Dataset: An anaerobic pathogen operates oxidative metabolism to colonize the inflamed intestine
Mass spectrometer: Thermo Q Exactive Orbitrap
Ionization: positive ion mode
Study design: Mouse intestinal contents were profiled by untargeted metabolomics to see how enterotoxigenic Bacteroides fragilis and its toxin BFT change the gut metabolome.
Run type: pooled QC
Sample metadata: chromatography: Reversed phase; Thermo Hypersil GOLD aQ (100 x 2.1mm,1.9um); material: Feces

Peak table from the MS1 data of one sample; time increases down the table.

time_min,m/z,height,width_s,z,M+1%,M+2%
11.88,341.1937,4.2e5,5,-,-,-
11.88,347.2429,3.4e5,6,1,19,-
11.90,507.2738,8.8e5,5,1,27,-
11.95,590.3229,4.5e5,4,-,-,-
11.95,98.5122,3.4e5,74,-,-,-
11.98,529.2946,2.2e6,5,1,28,-
11.98,512.2680,6.4e5,5,1,21,-
11.99,621.9363,1.1e6,3,-,-,-
11.99,622.1370,9.3e5,4,-,-,-
11.99,621.7359,7.2e5,3,-,-,-
11.99,247.0814,5.9e5,9,-,-,-
11.99,622.3378,5.8e5,4,-,-,-
11.99,777.1685,5.5e5,3,-,-,-
11.99,777.4195,5.1e5,3,-,-,-
12.00,685.8332,4.5e5,6,2,65,-
12.05,847.4130,6.4e5,6,-,-,-
12.05,466.7841,4.9e5,6,-,-,-
12.07,467.2864,1.1e6,4,-,-,-
12.10,118.0862,2.5e6,10,-,-,-
12.10,744.8934,1.3e6,4,-,-,-
12.10,592.3209,8.3e5,6,-,-,-
12.10,80.0498,5.9e5,58,-,-,-
12.10,531.3102,4.5e5,6,-,-,-
12.10,73.0648,4.1e5,122,-,-,-
12.12,536.3243,1.9e6,7,-,-,-
12.12,462.2675,1.7e6,7,1,36,-
12.12,575.3368,9.1e5,4,1,18,-
12.12,133.3286,8.8e5,7,-,-,-
12.12,554.2461,7.6e5,7,-,-,-
12.12,114.6187,7.2e5,7,-,-,-
12.12,515.3150,6.9e5,6,-,-,-
12.12,81.5211,5.7e5,18,-,-,-
12.12,87.0809,5.6e5,54,-,-,-
12.12,497.3047,5.3e5,6,-,-,-
12.12,519.2996,4.6e5,6,-,-,-
12.12,133.3318,4.1e5,7,-,-,-
12.12,99.0555,3.9e5,181,-,-,-
12.12,545.3334,3.8e5,7,-,-,-
12.14,1048.6166,1.4e6,6,-,-,-
12.14,83.0609,1.4e6,28,1,10,-
12.14,305.2320,6.1e5,6,-,-,-
12.17,468.3072,3.4e5,14,-,-,-
12.19,529.2946,3.5e5,6,-,-,-
12.22,363.1949,1.6e6,4,1,17,-
12.22,385.1768,5.3e5,9,-,-,-
12.22,233.1320,4.9e5,4,-,-,-
12.24,118.0862,2.1e6,10,-,-,-
12.29,685.8330,5.8e5,6,2,68,-
12.29,496.3037,5.4e5,8,-,-,-
12.29,379.1236,5.1e5,5,-,-,-
12.31,336.2533,8.2e5,5,-,-,-
12.31,325.1548,6.0e5,6,-,-,-
12.34,549.3207,7.2e5,5,-,-,-
12.34,492.2342,5.8e5,6,1,25,-
12.36,532.2940,1.5e6,5,-,-,-
12.36,363.1947,1.2e6,5,-,-,-
12.36,200.1646,5.6e5,14,1,10,-
12.36,595.2719,3.1e5,5,-,-,-
12.41,382.1862,4.2e5,5,-,-,-
12.44,496.2729,7.4e5,7,1,30,-
12.44,571.3052,3.8e5,7,-,-,-
12.44,478.2625,3.5e5,4,-,-,-
12.46,536.2655,1.1e6,6,1,29,-
12.49,859.4129,5.7e5,4,2,86,-
12.51,273.0757,1.8e6,6,-,-,-
12.51,529.2944,4.8e5,5,-,-,-
12.54,118.0862,2.2e6,26,-,-,-
12.54,81.5211,3.5e5,10,-,-,-
12.54,498.2886,3.2e5,9,-,-,-
12.56,489.3069,2.5e6,6,-,-,-
12.56,419.1609,1.3e6,6,-,-,-
12.56,267.1161,1.0e6,6,-,-,-
12.56,363.1945,4.9e5,6,-,-,-
12.56,412.2360,4.4e5,8,-,-,-
12.59,517.3310,9.9e5,6,-,-,-
12.59,500.3039,3.3e5,4,-,-,-
12.61,442.3164,2.1e6,9,-,-,-
12.64,547.3049,1.3e6,6,-,-,-
12.64,486.3215,7.5e5,4,-,-,-
12.64,392.2178,7.1e5,9,1,23,-
12.64,512.2678,6.0e5,9,1,23,-
12.66,496.2726,1.3e6,4,-,-,-
12.66,514.2836,1.2e6,4,-,-,-
12.71,344.2795,2.0e6,6,-,-,-
12.71,230.1752,8.9e5,6,-,-,-
12.71,212.1646,5.9e5,8,-,-,-
12.74,450.2963,7.3e5,6,1,25,-
12.74,533.3258,3.3e5,6,1,35,-
12.76,498.3249,5.7e5,8,-,-,-
12.79,81.5211,4.0e5,9,-,-,-
12.81,514.2839,4.0e5,7,-,-,-
12.84,106.0863,6.3e5,55,-,-,-
12.84,80.0498,6.0e5,46,1,6,-
12.84,191.1279,5.2e5,15,1,12,8
12.84,109.1011,4.8e5,6,-,-,-
12.86,118.0862,2.3e6,7,-,-,-
12.86,344.2795,1.8e6,9,1,22,-
12.86,326.2688,3.2e5,4,-,-,-
12.89,83.0609,1.4e6,47,-,-,-
12.89,630.2977,7.7e5,6,1,31,-
12.91,486.3216,5.7e5,4,1,39,-
12.96,216.1960,1.6e6,6,-,-,-
12.96,517.3313,7.0e5,6,1,29,-
12.96,229.1437,4.6e5,6,-,-,-
12.96,482.2936,3.3e5,6,1,33,-
12.99,959.5211,8.4e5,4,1,49,-
13.04,546.3099,1.5e6,4,-,-,-
13.04,563.3363,1.5e6,8,-,-,-
13.06,514.2835,1.4e6,5,1,42,9
13.06,536.2653,8.9e5,5,-,-,-
13.06,452.3119,7.4e5,6,-,-,-
13.06,367.2092,4.7e5,6,-,-,-
13.06,98.5122,3.1e5,8,-,-,-
13.09,494.2572,1.0e6,6,-,-,-
13.09,301.0707,4.2e5,5,-,-,-
13.09,193.1589,3.8e5,14,1,19,-
13.11,407.2792,5.4e5,6,-,-,-
13.11,389.2687,4.2e5,7,-,-,-
13.16,464.2832,1.7e6,6,1,29,-
13.16,500.3045,1.4e6,6,1,27,-
13.16,510.3275,5.9e5,13,1,25,-
13.19,482.2940,1.2e6,4,-,-,-
13.19,521.3478,7.0e5,4,-,-,-
13.19,503.3368,3.7e5,10,1,32,-
13.21,506.3480,6.9e5,8,-,-,-
13.21,331.2480,4.9e5,7,-,-,-
13.23,191.1642,1.1e6,7,1,13,-
13.26,1048.6177,2.4e6,7,1,57,-
13.26,462.2675,2.0e6,6,1,41,-
13.26,536.3241,1.8e6,6,1,15,-
13.26,133.3286,9.3e5,7,-,-,-
13.26,554.2462,7.8e5,8,-,-,-
13.26,81.5211,6.0e5,11,-,-,-
13.26,133.3318,4.9e5,8,-,-,-
13.26,585.2918,4.8e5,6,-,-,-
13.26,520.3639,4.8e5,7,-,-,-
13.26,561.3565,4.8e5,8,-,-,-
13.26,557.2901,3.7e5,8,-,-,-
13.26,496.2730,3.2e5,6,-,-,-
13.28,118.0862,2.6e6,28,-,-,-
13.28,92.0372,3.7e5,74,-,-,-
13.35,424.3056,5.3e5,5,-,-,-
13.35,346.2588,4.6e5,21,1,19,-
13.40,392.3006,2.0e6,4,-,-,-
13.40,293.2110,1.2e6,4,-,-,-
13.40,74.0964,9.3e5,80,-,-,-
13.40,275.2005,3.4e5,6,-,-,-
13.43,519.3320,4.0e5,6,-,-,-
13.45,529.2944,6.3e5,6,-,-,-
13.45,438.2850,4.0e5,9,-,-,-
13.50,90.5262,7.7e5,189,-,-,-
13.50,102.0340,4.2e5,64,-,-,-
13.56,500.2490,2.6e6,6,1,25,-
13.56,482.2935,2.3e6,9,-,-,-
13.56,205.1435,1.2e6,6,-,-,-
13.56,464.2831,8.6e5,8,-,-,-
13.56,222.1701,6.8e5,6,-,-,-
13.56,87.0445,6.0e5,6,-,-,-
13.58,279.2318,2.3e6,4,-,-,-
13.58,487.3419,1.5e6,4,-,-,-
13.58,957.5053,1.4e6,4,1,46,-
13.58,106.0863,6.1e5,18,-,-,-
13.58,480.3084,5.9e5,6,1,12,-
13.58,422.3113,4.8e5,6,1,20,-
13.58,469.3315,4.4e5,7,-,-,-
13.58,427.2668,3.7e5,12,1,32,-
13.60,426.3213,2.7e6,6,-,-,-
13.60,355.2631,1.6e6,6,-,-,-
13.60,83.0609,1.5e6,49,-,-,-
13.60,391.2841,9.8e5,6,1,19,-
13.60,74.0964,7.5e5,13,-,-,-
13.60,562.3045,6.1e5,6,-,-,-
13.60,511.2340,4.2e5,9,-,-,-
13.60,110.0200,3.4e5,24,-,-,-
13.65,289.2485,2.5e6,6,1,15,-
13.65,266.1727,1.9e6,4,-,-,-
13.65,214.1802,1.5e6,10,1,14,-
13.65,548.3252,6.3e5,9,1,32,-
13.65,73.0648,3.2e5,102,-,-,-
13.67,515.3151,2.1e6,9,1,29,9
13.67,480.2778,8.3e5,6,-,-,-
13.70,402.2850,6.0e5,5,1,20,-
13.72,344.2794,5.9e5,8,-,-,-
13.72,498.2884,4.4e5,6,1,27,-
13.75,246.2428,1.4e6,6,1,16,-
13.80,193.1588,1.4e6,6,1,14,-
13.80,249.1849,5.9e5,8,-,-,-
13.83,564.3199,7.1e5,6,-,-,-
13.83,303.2165,5.6e5,8,-,-,-
13.83,267.1954,5.3e5,8,-,-,-
13.83,325.1985,4.0e5,8,-,-,-
13.85,376.3056,7.6e5,6,1,25,-
13.85,74.0964,7.3e5,15,-,-,-
13.85,295.2268,6.3e5,9,1,18,-
13.85,550.3408,5.0e5,8,1,29,-
13.85,195.1381,3.8e5,9,1,11,-
13.88,511.3033,1.0e6,6,-,-,-
13.88,506.3479,7.8e5,6,1,31,-
13.88,489.3210,5.0e5,6,1,35,-
13.88,589.1644,4.1e5,5,-,-,-
